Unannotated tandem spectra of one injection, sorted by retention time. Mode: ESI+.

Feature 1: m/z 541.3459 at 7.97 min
high [30-100%]: [541.3457]
low [0-10%]: [89.0595 133.0860 333.1861 538.8423]

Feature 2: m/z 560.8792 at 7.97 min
high [30-100%]: [282.2757 310.3073 333.1825]

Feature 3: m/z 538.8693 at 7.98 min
high [30-100%]: [333.1840 377.2226 528.9719]

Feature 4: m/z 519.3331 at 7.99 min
high [30-100%]: [519.3335]
low [0-10%]: [133.0835 177.1145 333.1910 377.2102]

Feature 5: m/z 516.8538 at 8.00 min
high [30-100%]: [89.0600 133.0863]

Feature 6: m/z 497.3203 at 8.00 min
high [30-100%]: [497.3195]

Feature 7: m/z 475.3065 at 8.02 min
high [30-100%]: [475.3049]
low [0-10%]: [144.0779 333.1824]

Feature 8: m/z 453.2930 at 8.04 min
high [30-100%]: [453.2931]
mid [10-30%]: [333.1883 450.7832]

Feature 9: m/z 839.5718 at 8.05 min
high [30-100%]: [839.5677]

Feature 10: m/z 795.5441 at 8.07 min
high [30-100%]: [795.5442]
low [0-10%]: [607.5585]

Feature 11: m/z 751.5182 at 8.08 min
high [30-100%]: [751.5173]
low [0-10%]: [184.0751]

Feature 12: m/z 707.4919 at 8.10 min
high [30-100%]: [707.4913]
low [0-10%]: [707.0226]

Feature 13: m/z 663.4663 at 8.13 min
high [30-100%]: [663.4641]

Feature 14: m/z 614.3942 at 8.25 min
high [30-100%]: [614.3940]
low [0-10%]: [133.0851 144.0760 333.1902]

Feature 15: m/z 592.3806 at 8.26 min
high [30-100%]: [184.0744 592.3792]
low [0-10%]: [89.0602 125.0008 589.3798 589.4197]

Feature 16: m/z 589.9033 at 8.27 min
high [30-100%]: [184.0727 587.5475]

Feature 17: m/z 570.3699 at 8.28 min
high [30-100%]: [570.3668]
low [0-10%]: [133.0850 144.0809]

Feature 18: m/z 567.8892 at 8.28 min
high [30-100%]: [89.0593 281.2937 282.2771 309.3340 310.3093 311.3171]
mid [10-30%]: [177.1134 283.2870 333.1900]

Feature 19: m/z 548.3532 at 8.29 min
high [30-100%]: [548.3527]
low [0-10%]: [89.0590 144.0771 166.0907]

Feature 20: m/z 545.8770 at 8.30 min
high [30-100%]: [133.0846 333.1854]

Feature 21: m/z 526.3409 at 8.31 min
high [30-100%]: [526.3396]
low [0-10%]: [89.0611 133.0857 144.0751]

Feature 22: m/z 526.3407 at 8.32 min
high [30-100%]: [526.3409]

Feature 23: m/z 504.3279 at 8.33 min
high [30-100%]: [504.3276]
low [0-10%]: [501.3255]

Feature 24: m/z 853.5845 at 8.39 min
high [30-100%]: [853.5871]
low [0-10%]: [365.1114]

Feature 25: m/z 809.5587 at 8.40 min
high [30-100%]: [809.5605]
low [0-10%]: [184.0735 207.9959 365.1080]

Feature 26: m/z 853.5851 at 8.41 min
high [30-100%]: [853.5857]

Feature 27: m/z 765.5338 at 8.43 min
high [30-100%]: [765.5336]
low [0-10%]: [184.0776]

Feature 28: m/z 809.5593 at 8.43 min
high [30-100%]: [809.5601]
low [0-10%]: [184.0763 207.9965]

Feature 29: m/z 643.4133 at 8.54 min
high [30-100%]: [643.4117]
low [0-10%]: [89.0590]

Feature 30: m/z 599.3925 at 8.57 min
high [30-100%]: [599.3873]
low [0-10%]: [365.1033]

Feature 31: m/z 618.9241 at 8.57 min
high [30-100%]: [477.9888 540.0057 558.0162]
mid [10-30%]: [393.9723 413.9760 415.9753 455.9878 475.9956]
low [0-10%]: [274.9310 289.9422 331.9557 349.9606 351.9593 353.9614 391.9706 395.9666 457.9897 477.0009 541.0127 559.0281]

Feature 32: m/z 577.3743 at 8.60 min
high [30-100%]: [577.3751]
low [0-10%]: [177.1141 210.1168 574.8845]

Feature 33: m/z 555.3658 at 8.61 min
high [30-100%]: [555.3623]
low [0-10%]: [553.2553]

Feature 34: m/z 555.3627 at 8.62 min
high [30-100%]: [555.3615]
low [0-10%]: [89.0599 553.2576]

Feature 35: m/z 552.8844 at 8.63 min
high [30-100%]: [166.0905 177.1126 550.6309]

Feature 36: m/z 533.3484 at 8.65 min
high [30-100%]: [533.3473]

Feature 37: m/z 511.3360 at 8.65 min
high [30-100%]: [511.3353]

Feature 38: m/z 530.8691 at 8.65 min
high [30-100%]: [133.0915]

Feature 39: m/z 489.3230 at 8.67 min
high [30-100%]: [489.3209]
low [0-10%]: [133.0858]

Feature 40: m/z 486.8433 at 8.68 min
high [30-100%]: [89.0616]

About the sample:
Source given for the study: food metagenome
Acquired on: maXis
Run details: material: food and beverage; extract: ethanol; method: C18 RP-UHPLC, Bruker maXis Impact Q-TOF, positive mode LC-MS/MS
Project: Global Foodomics dataset 3500
Accession: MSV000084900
